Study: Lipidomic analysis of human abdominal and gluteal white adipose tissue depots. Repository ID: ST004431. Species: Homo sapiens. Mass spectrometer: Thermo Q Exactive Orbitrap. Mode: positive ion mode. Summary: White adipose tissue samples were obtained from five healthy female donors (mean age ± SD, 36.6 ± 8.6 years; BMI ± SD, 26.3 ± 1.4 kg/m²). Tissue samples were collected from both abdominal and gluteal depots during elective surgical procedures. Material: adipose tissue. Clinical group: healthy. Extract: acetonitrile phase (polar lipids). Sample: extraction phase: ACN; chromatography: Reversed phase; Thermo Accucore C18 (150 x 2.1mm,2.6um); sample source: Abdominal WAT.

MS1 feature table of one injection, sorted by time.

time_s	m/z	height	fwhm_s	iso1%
75	334.1419	4.1e5	11	-
75	290.2844	3.1e5	13	-
75	384.3119	2.7e5	18	-
75	303.2329	2.3e5	8	-
75	278.8940	2.2e5	216	-
75	315.2699	1.8e5	13	-
75	257.1850	1.8e5	34	-
75	370.2961	1.6e5	29	-
75	386.2547	1.4e5	27	-
75	258.2795	1.4e5	11	-
77	286.3109	5.0e5	11	-
77	407.3492	3.6e5	11	-
77	324.2752	3.5e5	8	-
77	338.2475	3.2e5	11	22
77	406.7867	2.6e5	37	-
77	344.2800	2.2e5	8	-
77	270.3163	1.6e5	13	-
77	302.2697	1.5e5	27	-
77	368.8231	8.2e4	144	-
80	283.2277	3.3e5	21	-
80	328.2851	2.4e5	24	-
80	469.3437	2.1e5	13	-
80	299.2227	1.1e5	16	-
80	414.8686	9.7e4	128	-
80	432.2817	9.3e4	125	-
83	325.2016	4.2e5	11	-
83	372.1369	2.3e5	11	-
83	305.2100	1.4e5	16	-
83	330.3011	1.2e5	13	-
83	323.2218	8.4e4	27	-
83	343.1322	8.1e4	128	-
83	298.2464	7.2e4	109	-
83	356.2439	7.1e4	19	-
83	335.2206	6.2e4	29	-
85	325.1631	4.6e5	8	-
85	348.2390	3.4e5	11	-
85	376.3068	2.5e5	19	22
85	360.3117	2.2e5	13	-
85	382.3172	2.1e5	8	-
85	332.2800	1.8e5	26	-
85	337.2364	1.6e5	22	-
85	453.3263	1.1e5	16	-
85	287.2006	6.5e4	19	-
85	352.3220	6.3e4	37	-
85	307.2265	6.3e4	38	-
85	346.2964	5.7e4	14	-
85	319.8804	5.1e4	16	-
85	284.9088	4.0e4	59	-
88	309.2066	2.8e5	13	-
88	253.1629	1.4e5	16	-
88	270.2438	1.0e5	35	-
88	309.2425	8.6e4	32	-
88	318.2417	5.5e4	11	-
88	416.3019	4.5e4	13	-
91	309.2278	1.6e5	123	-
91	418.8811	1.0e5	123	-
91	336.2540	9.0e4	11	-
91	274.2382	8.6e4	16	-
91	304.8961	8.2e4	275	-
91	279.0940	4.0e4	16	-
93	291.1960	2.0e5	13	-
93	351.2535	1.5e5	13	-
93	358.2958	1.5e5	40	-
93	339.2172	1.2e5	14	-
93	384.2753	6.9e4	19	-
93	580.4177	4.4e4	13	-
93	428.3387	4.0e4	16	-
93	327.2171	3.9e4	13	-
96	293.1756	2.7e5	11	-
96	342.3010	2.2e5	37	-
96	459.3567	1.1e5	11	-
96	304.2490	1.0e5	13	-
96	286.2746	6.4e4	16	-
96	527.3686	4.3e4	16	-
99	265.2170	2.2e5	13	-
99	353.2695	1.5e5	32	-
99	319.2254	1.4e5	32	-
99	294.2429	9.8e4	24	-
99	379.9176	4.2e4	16	-
99	505.8565	3.9e4	64	-
101	345.3170	2.6e5	11	-
101	616.1784	1.4e5	13	-
101	305.9127	1.3e5	125	-
101	398.3276	1.2e5	37	-
101	477.0978	9.5e4	206	-
101	486.8688	8.9e4	125	-
101	311.8692	6.8e4	122	-
101	291.2325	6.1e4	27	-
101	499.0798	4.4e4	19	-
104	664.4649	2.6e5	8	-
104	269.2483	2.0e5	19	-
104	302.2709	1.9e5	13	-
104	356.3166	1.1e5	51	-
104	314.3060	7.8e4	24	-
104	379.8568	7.6e4	128	-
107	620.4388	3.3e5	8	-
107	311.2584	1.2e5	56	-
107	616.4652	6.4e4	11	-
109	576.4123	4.1e5	8	-
109	328.3218	3.8e5	13	-
109	416.2686	2.3e5	11	-
109	280.2643	1.7e5	11	-
109	362.3273	1.5e5	19	-
109	542.3259	1.5e5	11	-
109	505.3549	8.1e4	122	-
109	572.4375	7.9e4	11	-
112	504.3215	4.7e5	11	-
112	548.3478	4.7e5	13	-
112	460.2949	4.6e5	11	-
112	424.3644	4.5e5	13	21
112	592.3741	3.9e5	8	-
112	380.3381	2.9e5	13	-
112	336.3116	2.8e5	13	-
112	296.2593	1.8e5	11	-
112	319.2850	1.7e5	13	-
112	453.3468	1.4e5	13	-
112	372.3117	1.2e5	37	-
112	528.4119	1.0e5	13	-
112	369.3009	6.7e4	19	-
112	502.4119	3.8e4	21	-
115	488.3596	5.1e5	11	-
115	535.0392	4.2e5	8	-
115	420.3846	4.0e5	11	-
115	371.3275	3.6e5	13	-
115	793.5410	3.2e5	8	-
115	549.7144	2.7e5	11	-
115	415.3904	2.0e5	13	-
115	255.2325	1.8e5	24	-
115	281.1739	1.8e5	11	-
115	484.3857	1.2e5	16	-
115	518.3254	7.3e4	13	-
115	430.3904	6.5e4	16	-
115	483.8436	6.3e4	122	-
115	344.2980	5.9e4	19	-
115	328.2573	4.1e4	48	-
117	771.5281	4.9e5	8	-
117	444.3332	4.7e5	11	-
117	273.1855	3.0e5	11	-
117	440.3597	1.4e5	16	-
117	277.2167	1.1e5	59	-
117	284.2955	5.4e4	16	-
120	491.0130	4.7e5	8	-
120	505.6884	4.7e5	11	-
120	506.3572	1.9e5	11	-
120	396.3331	1.9e5	16	-
120	370.2960	1.8e5	11	-
120	542.4273	8.5e4	29	-
120	340.2853	5.6e4	64	-
123	400.3069	3.4e5	11	-
123	352.3067	1.1e5	11	-
123	386.3274	8.4e4	32	-
123	513.0960	3.7e4	29	-
123	372.1669	3.7e4	37	-
125	356.2801	2.6e5	11	-
125	316.3218	2.4e5	16	-
125	414.1839	2.3e5	16	-
125	498.4015	1.2e5	27	-
125	370.3327	8.4e4	53	-
125	335.2799	7.6e4	24	-
125	342.3738	4.5e4	67	-
125	630.4801	4.1e4	19	-
125	254.1393	3.7e4	27	-
128	291.2537	3.5e5	13	17
128	308.2803	2.7e5	13	-
128	284.2592	2.5e5	8	-
128	454.3753	1.2e5	29	-
128	766.5334	1.0e5	11	-
128	586.4530	6.4e4	21	-
128	315.2732	3.6e4	32	-
131	305.2694	3.9e5	16	16
131	722.5070	3.1e5	11	47
131	762.4554	2.7e5	11	-
131	322.2960	2.4e5	16	-
131	372.3482	1.3e5	13	-
131	396.2754	1.3e5	11	-
131	424.3068	8.8e4	11	-
131	280.2643	4.7e4	21	-
133	494.3257	4.0e5	13	27
133	783.4071	2.9e5	16	-
133	354.3376	1.9e5	21	28
133	349.2957	5.3e4	29	-
133	293.1749	4.8e4	16	-
133	396.3685	4.7e4	106	-
136	366.3224	1.1e5	19	-
139	852.5707	2.1e5	11	-
139	636.3862	1.1e5	13	-
139	302.2333	3.8e4	19	-
141	808.5437	3.3e5	11	-
141	767.4116	1.9e5	21	45
141	302.2698	1.7e5	11	-
141	298.2749	8.4e4	24	-
141	305.2479	7.3e4	69	-
141	320.2571	4.1e4	19	-
141	369.2645	4.0e4	43	-
141	419.2479	3.4e4	19	-
144	764.5174	3.5e5	13	38
144	728.4504	2.8e5	8	-
144	762.4557	2.6e5	13	47
144	410.3489	1.4e5	13	-
147	732.5490	4.7e5	13	40
